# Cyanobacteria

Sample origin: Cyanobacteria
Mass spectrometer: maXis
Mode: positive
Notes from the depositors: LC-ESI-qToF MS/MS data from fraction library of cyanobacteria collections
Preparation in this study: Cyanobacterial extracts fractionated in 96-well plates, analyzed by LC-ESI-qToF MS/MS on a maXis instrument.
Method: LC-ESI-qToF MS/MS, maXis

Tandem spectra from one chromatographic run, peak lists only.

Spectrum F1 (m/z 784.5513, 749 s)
mz,intensity
107.0705,9
118.1229,19
122.0947,100
123.0912,22
124.0865,21
158.9659,9
175.1130,9
226.9520,41
351.3199,10
379.9038,9
430.9092,12
440.1618,10
465.2085,9
515.8841,14
597.3687,11
662.4993,13
663.4525,9
685.4325,56
686.4297,44
686.7705,9
719.2880,10
780.5067,9

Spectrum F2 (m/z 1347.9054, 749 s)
mz,intensity
226.9520,5
362.9265,4
566.8954,4
685.4335,100
686.4406,42
687.4407,8
726.4622,6

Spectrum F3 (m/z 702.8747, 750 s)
mz,intensity
158.9596,19
226.9488,62
227.9520,5
248.9831,5
294.9374,7
307.0931,5
316.0483,5
362.9210,41
369.1782,5
430.9107,100
431.9111,6
439.2107,8
444.2992,6
495.2574,9
498.8952,40
499.8965,8
566.8902,24
567.8936,7
634.8781,9
663.4471,15
685.4389,8
699.0110,6

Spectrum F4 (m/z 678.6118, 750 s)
mz,intensity
158.9619,17
200.9611,9
226.9489,13
282.2709,9
297.2706,9
362.9239,9
363.1605,9
383.1295,15
439.2005,30
440.1954,12
495.2618,92
496.2614,37
551.2032,9
551.3199,28
552.3246,11
607.3765,23
608.3795,9
608.4351,10
663.4478,100
664.4579,42
665.4614,19
676.7596,9
